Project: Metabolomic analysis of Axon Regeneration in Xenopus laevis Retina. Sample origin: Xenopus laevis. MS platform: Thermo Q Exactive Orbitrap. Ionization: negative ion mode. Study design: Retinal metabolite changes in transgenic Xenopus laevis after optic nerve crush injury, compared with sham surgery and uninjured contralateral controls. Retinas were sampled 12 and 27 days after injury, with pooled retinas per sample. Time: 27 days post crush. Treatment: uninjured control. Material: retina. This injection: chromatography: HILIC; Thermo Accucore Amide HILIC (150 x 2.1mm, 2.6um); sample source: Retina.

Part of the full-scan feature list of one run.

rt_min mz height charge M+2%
2.02 235.9259 1.8e4 - -
2.02 158.8458 1.7e4 - -
2.02 159.8685 1.7e4 - -
2.02 190.9999 1.7e4 - -
2.02 305.9633 1.6e4 - -
2.02 316.9480 1.6e4 - -
2.02 135.9700 1.5e4 - -
2.02 166.8323 1.2e4 - -
2.02 182.8960 1.1e4 - -
2.02 146.9650 1.0e4 - -
2.02 307.9608 1.0e4 - -
2.02 177.8647 1.0e4 - -
2.02 159.8778 9.9e3 - -
2.02 197.8892 9.2e3 - -
2.02 207.9181 9.2e3 - -
2.02 163.8386 9.2e3 - -
2.02 224.8032 7.9e3 - -
2.02 179.9021 7.9e3 - -
2.02 258.9159 7.7e3 - -
2.02 314.1124 7.5e3 - -
2.02 231.9314 6.9e3 - -
2.02 332.9222 6.9e3 - -
2.02 192.9283 6.6e3 - -
2.02 196.9465 6.5e3 - -
2.02 384.9356 6.4e3 - -
2.02 264.9346 6.3e3 - -
2.02 126.8799 6.3e3 - -
2.02 161.8748 6.3e3 - -
2.02 312.7314 6.1e3 - -
2.02 225.8970 5.4e3 - -
2.02 309.9584 4.6e3 - -
2.02 188.9325 4.5e3 - -
2.02 170.9434 4.1e3 - -
2.02 171.8702 4.0e3 - -
2.02 181.8992 3.9e3 - -
2.02 326.8300 3.2e3 - -
2.02 118.9296 2.8e3 - -
2.02 124.9539 1.9e3 - -
2.02 175.9804 1.6e3 - -
2.02 247.7490 1.5e3 - -
2.02 227.8941 1.3e3 - -
2.04 310.7334 4.3e3 - -
2.09 157.8714 2.5e4 - -
2.09 82.9528 1.5e4 - -
2.09 160.8684 2.1e3 - -
2.09 102.9008 1.7e3 - -
2.09 162.8653 1.7e3 - -
2.09 163.9848 1.5e3 - -
2.11 203.8189 2.2e3 - -
2.12 124.9232 4.8e3 - -
2.12 358.6788 1.3e3 - -
2.14 201.8210 7.0e3 - -
2.14 144.8926 6.8e3 - -
2.14 194.8551 2.6e3 - -
2.14 87.7099 1.7e3 - -
2.16 157.8713 2.6e4 - -
2.16 68.9944 2.1e4 - -
2.16 180.8989 1.6e4 - -
2.16 118.0134 7.3e3 - -
2.16 287.7054 6.8e3 - -
2.16 80.9155 6.4e3 - -
2.16 100.9038 4.3e3 - -
2.16 100.9026 2.9e3 - -
2.16 235.8053 2.9e3 - -
2.16 231.8291 2.6e3 - -
2.16 283.7100 2.6e3 - -
2.16 105.0181 2.5e3 - -
2.16 92.9268 2.2e3 - -
2.16 186.8455 1.8e3 - -
2.16 187.0046 1.8e3 - -
2.16 441.6811 1.4e3 - -
2.16 98.9478 1.3e3 - -
2.18 245.7523 2.0e4 - -
2.18 78.9176 7.5e3 - -
2.18 285.7078 7.4e3 - -
2.18 237.7648 5.6e3 - -
2.18 351.9107 2.9e3 - -
2.18 87.7107 2.0e3 - -
2.18 309.6996 1.4e3 - -
2.19 180.9723 2.9e4 - -
2.19 206.7889 2.1e4 - -
2.19 128.9585 1.7e4 - -
2.19 126.9212 1.2e4 - -
2.19 220.7665 9.7e3 - -
2.19 233.8082 9.0e3 - -
2.19 307.9608 7.9e3 - -
2.19 231.8102 7.1e3 - -
2.19 203.8193 4.1e3 - -
2.19 187.8936 3.1e3 - -
2.19 132.8633 2.6e3 - -
2.19 238.8581 2.5e3 - -
2.19 188.8435 2.0e3 - -
2.19 290.7545 1.8e3 - -
2.19 315.6938 1.7e3 - -
2.19 249.7891 1.5e3 - -
2.21 186.0013 2.6e4 - -
2.21 142.8956 2.0e4 - -
2.21 305.9633 1.1e4 - -
2.21 105.9592 6.8e3 - -
2.21 141.8671 4.4e3 - -
2.21 112.9817 4.1e3 - -
2.21 309.9583 4.1e3 - -
2.21 195.8056 3.7e3 - -
2.21 313.6958 3.2e3 - -
2.21 108.9344 3.0e3 - -
2.21 231.0708 2.6e3 - -
2.21 289.7028 2.5e3 - -
2.21 210.7832 1.8e3 - -
2.21 197.9224 1.7e3 - -
2.21 498.7840 1.7e3 - -
2.21 113.9887 1.2e3 - -
2.23 200.1187 1.2e4 - -
2.23 172.0918 3.9e3 - -
2.23 275.8241 3.8e3 - -
2.23 311.6977 3.7e3 - -
2.23 236.0958 3.2e3 - -
2.23 204.7933 1.4e3 - -
2.25 164.0040 2.1e4 - -
2.25 186.1030 1.9e4 - -
2.25 159.8685 1.6e4 - -
2.25 201.8211 1.1e4 - -
2.25 224.8033 6.2e3 - -
2.25 260.1405 3.8e3 - -
2.25 146.8909 3.3e3 - -
2.25 432.0966 2.2e3 - -
2.25 87.7133 2.2e3 - -
2.25 400.9095 2.1e3 - -
2.25 273.8273 2.1e3 - -
2.25 789.4009 2.0e3 - -
2.25 306.9194 2.0e3 - -
2.25 167.8507 2.0e3 - -
2.25 118.9297 2.0e3 - -
2.25 264.1355 1.7e3 - -
2.25 349.9127 1.7e3 - -
2.25 84.9893 1.7e3 - -
2.25 118.9913 1.2e3 - -
2.26 148.0064 3.3e4 - -
2.26 421.2269 3.1e4 1 -
2.26 139.0009 2.9e4 - -
2.26 158.8458 2.6e4 - -
2.26 128.9585 2.6e4 - -
2.26 248.9604 2.5e4 - -
2.26 222.7645 2.5e4 - -
2.26 170.8701 2.3e4 - -
2.26 196.8108 2.2e4 - -
2.26 129.9747 2.1e4 - -
2.26 204.7910 2.1e4 - -
2.26 224.7625 2.0e4 - -
2.26 189.9310 1.8e4 - -
2.26 182.8098 1.8e4 - -
2.26 208.7861 1.5e4 - -
2.26 172.8671 1.5e4 - -
2.26 252.0142 1.5e4 - -
2.26 259.8163 1.5e4 - -
2.26 146.9377 1.4e4 - -
2.26 316.9480 1.4e4 - -
2.26 231.9315 1.4e4 - -
2.26 254.0122 1.3e4 - -
2.26 114.0163 1.2e4 - -
2.26 381.1602 1.0e4 - -
2.26 206.0124 1.0e4 - -
2.26 834.5091 8.6e3 1 -
2.26 199.8231 8.2e3 - -
2.26 182.8960 7.9e3 - -
2.26 264.9346 7.1e3 - -
2.26 196.9464 6.6e3 - -
2.26 172.0832 6.4e3 - -
2.26 384.9357 6.4e3 - -
2.26 146.9650 6.1e3 - -
2.26 119.9459 5.7e3 - -
2.26 159.8778 5.7e3 - -
2.26 258.9160 5.6e3 - -
2.26 179.9021 5.5e3 - -
2.26 126.8799 5.5e3 - -
2.26 238.9316 5.1e3 - -
2.26 197.9627 5.1e3 - -
2.26 325.1844 5.0e3 - -
2.26 332.9222 4.8e3 - -
2.26 277.1306 4.6e3 - -
2.26 117.0182 4.4e3 - -
2.26 226.7606 4.3e3 - -
2.26 311.1689 4.2e3 - -
2.26 156.0557 4.2e3 - -
2.26 263.1151 4.0e3 - -
2.26 190.0035 4.0e3 - -
2.26 452.9230 4.0e3 - -
2.26 225.8970 3.6e3 - -
2.26 128.8770 3.6e3 - -
2.26 145.9488 3.5e3 - -
2.26 115.0025 3.5e3 - -
2.26 321.1027 3.4e3 - -
2.26 222.0800 3.4e3 - -
2.26 174.8642 3.4e3 - -
2.26 87.7125 3.0e3 - -
2.26 145.9407 2.9e3 - -
2.26 301.7695 2.8e3 - -
2.26 288.0874 2.8e3 - -
2.26 156.9956 2.7e3 - -
2.26 265.8510 2.6e3 - -
2.26 253.8268 2.6e3 - -
2.26 194.9238 2.6e3 - -
2.26 251.7867 2.5e3 - -
2.26 240.7607 2.5e3 - -
2.26 301.1001 2.4e3 - -
2.26 258.8192 2.3e3 - -
2.26 265.1480 2.2e3 - -
2.26 211.8304 2.2e3 - -
2.26 335.8620 2.2e3 - -
2.26 339.2000 2.2e3 - -
2.26 256.8220 2.1e3 - -
2.26 110.9326 2.1e3 - -
2.26 159.8443 2.0e3 - -
2.26 126.9039 1.9e3 - -
2.26 267.8482 1.7e3 - -
2.26 206.9212 1.6e3 - -
2.26 110.9746 1.6e3 - -
2.26 156.8766 1.6e3 - -
2.26 230.7660 1.6e3 - -
2.26 249.9421 1.6e3 - -
2.26 179.8406 1.5e3 - -
2.26 259.0499 1.5e3 - -
2.26 202.7957 1.5e3 - -
2.26 131.0343 1.4e3 - -
2.26 183.8476 1.4e3 - -
2.26 345.9828 1.3e3 - -
2.28 332.1230 1.6e3 - -
2.30 87.7146 2.0e3 - -
2.35 180.8777 2.2e3 - -
2.38 214.8796 3.4e4 - -
2.38 227.7936 3.2e4 - -
2.38 265.7501 2.8e4 - -
2.38 172.8671 2.0e4 - -
2.38 128.9585 1.8e4 - -
2.38 191.8545 1.6e4 - -
2.38 305.9633 1.4e4 - -
2.38 204.7910 1.3e4 - -
2.38 206.7888 1.3e4 - -
2.38 107.9926 1.3e4 - -
2.38 182.8960 1.1e4 - -
2.38 312.7313 1.0e4 - -
2.38 216.8766 1.0e4 - -
2.38 271.7436 9.9e3 - -
2.38 197.8893 7.3e3 - -
2.38 172.0832 7.2e3 - -
2.38 233.8082 7.0e3 - -
2.38 199.8230 6.7e3 - -
2.38 310.7334 6.6e3 - -
2.38 126.8799 6.3e3 - -
2.38 146.9650 5.8e3 - -
2.38 141.8671 5.6e3 - -
2.38 314.7290 5.6e3 - -
2.38 316.7266 5.1e3 - -
2.38 132.8638 4.9e3 - -
2.38 356.6807 3.0e3 - -
2.38 139.8959 3.0e3 - -
2.38 240.8552 2.5e3 - -
2.38 358.6788 2.5e3 - -
2.38 169.8487 2.4e3 - -
2.38 233.8272 2.3e3 - -
2.38 144.9224 1.6e3 - -
2.40 197.8011 3.0e3 - -
2.40 87.7092 2.4e3 - -
2.40 160.8670 2.0e3 - -
2.42 789.3876 2.0e3 - -
2.44 87.7133 2.8e3 - -
2.49 186.1030 2.8e4 - -
2.49 68.9944 2.1e4 - -
2.49 164.0039 1.6e4 - -
2.49 246.8050 1.4e4 - -
2.49 102.9555 7.1e3 - -
2.49 159.8778 6.1e3 - -
2.49 156.0556 6.1e3 - -
2.49 836.5251 5.9e3 1 -
2.49 275.8241 5.5e3 - -
2.49 229.7907 5.1e3 - -
2.49 158.8699 3.5e3 - -
2.49 212.8343 3.3e3 - -
2.49 288.0875 3.2e3 - -
2.49 148.9052 2.5e3 - -
2.49 498.7842 2.0e3 - -
2.49 237.7953 1.3e3 - -
2.51 171.8310 1.5e3 - -
2.52 139.0009 3.3e4 - -
2.52 170.8700 2.9e4 - -
2.52 129.9747 2.9e4 - -
2.52 107.9926 2.8e4 - -
2.52 189.9309 2.7e4 - -
2.52 146.9377 2.6e4 - -
2.52 142.8956 2.4e4 - -
2.52 159.8685 2.3e4 - -
2.52 196.8108 2.3e4 1 -
2.52 158.8458 2.2e4 - -
2.52 135.9700 2.2e4 - -
2.52 173.0843 2.1e4 - -
2.52 125.8991 2.0e4 1 28
2.52 231.9315 1.9e4 - -
2.52 172.8671 1.9e4 - -
2.52 209.0676 1.8e4 - -
2.52 190.9999 1.7e4 - -
2.52 144.9908 1.7e4 - -
2.52 305.9633 1.6e4 - -
2.52 114.0163 1.6e4 - -
2.52 300.0967 1.4e4 - -
2.52 307.9608 1.4e4 - -
2.52 118.0134 1.4e4 - -
2.52 244.8067 1.3e4 - -
2.52 235.9259 1.2e4 - -
2.52 182.8960 1.2e4 - -
2.52 178.8797 1.2e4 - -
2.52 144.8939 1.2e4 - -
2.52 182.8098 1.1e4 - -
2.52 209.8334 1.1e4 - -
2.52 264.9346 1.1e4 - -
2.52 146.9650 1.1e4 - -
2.52 138.0046 1.1e4 - -
2.52 185.8651 1.1e4 - -
2.52 172.0833 1.0e4 - -
2.52 125.8980 1.0e4 - -
2.52 384.9357 1.0e4 - -
2.52 224.8033 1.0e4 - -
2.52 258.9159 1.0e4 - -
2.52 222.8295 9.9e3 - -
2.52 252.0142 9.9e3 - -
2.52 172.0910 9.8e3 - -
2.52 224.8266 9.6e3 - -
2.52 174.0939 8.9e3 - -
2.52 332.9221 8.2e3 - -
2.52 197.8022 8.1e3 - -
2.52 179.9020 7.9e3 - -
2.52 192.9283 7.6e3 - -
2.52 172.0903 7.5e3 - -
2.52 98.9056 7.3e3 - -
2.52 208.7861 6.6e3 - -
2.52 260.1405 6.5e3 - -
2.52 105.0181 6.4e3 - -
2.52 834.5090 6.4e3 - -
2.52 238.9315 6.3e3 - -
2.52 207.9181 6.2e3 - -
2.52 452.9231 6.0e3 - -
2.52 117.0182 6.0e3 - -
2.52 152.9245 6.0e3 - -
2.52 287.0782 5.9e3 - -
2.52 277.1306 5.9e3 - -
2.52 197.9627 5.7e3 - -
2.52 188.9326 5.7e3 - -
2.52 126.8800 5.6e3 - -
2.52 119.9459 5.5e3 - -
2.52 190.0035 5.5e3 - -
2.52 156.9956 5.2e3 - -
2.52 108.9345 5.1e3 - -
2.52 309.9584 5.1e3 - -
2.52 195.8053 5.0e3 - -
2.52 118.9297 4.9e3 - -
2.52 245.9473 4.8e3 - -
2.52 159.9935 4.7e3 - -
2.52 146.9074 4.7e3 - -
2.52 172.0924 4.6e3 - -
2.52 233.8082 4.5e3 - -
2.52 249.9421 4.4e3 - -
2.52 145.9407 4.3e3 - -
2.52 306.9194 4.1e3 - -
2.52 167.9310 4.1e3 - -
2.52 400.9095 4.0e3 - -
2.52 336.8591 4.0e3 - -
2.52 115.0025 3.9e3 - -
2.52 265.8511 3.9e3 - -
2.52 520.9103 3.8e3 - -
2.52 267.9530 3.8e3 - -
2.52 226.8013 3.7e3 - -
2.52 248.8026 3.6e3 - -
2.52 203.8438 3.6e3 - -
2.52 154.9227 3.3e3 - -
2.52 165.9021 3.2e3 - -
2.52 143.8641 3.1e3 - -
2.52 423.2228 3.1e3 - -
2.52 178.9036 3.1e3 - -
2.52 248.8870 3.1e3 - -
2.52 171.8702 3.0e3 - -
2.52 230.7661 2.7e3 - -
2.52 326.8301 2.7e3 - -
2.52 264.1355 2.7e3 - -
2.52 234.7614 2.7e3 - -
2.52 150.0022 2.6e3 - -
2.52 236.0805 2.6e3 - -
2.52 265.9508 2.6e3 - -
2.52 183.8476 2.5e3 - -
2.52 124.9539 2.4e3 - -
2.52 89.0231 2.4e3 - -
2.52 121.9429 2.4e3 - -
2.52 256.8219 2.3e3 - -
2.52 87.7145 2.3e3 - -
2.52 254.9055 2.2e3 - -
2.52 157.8621 2.2e3 - -
2.52 110.9326 2.1e3 - -
2.52 286.7410 2.0e3 - -
2.52 110.9745 1.7e3 - -
2.52 228.7984 1.7e3 - -
2.52 315.7341 1.6e3 - -
2.52 181.8601 1.5e3 - -
2.52 200.8713 1.3e3 - -
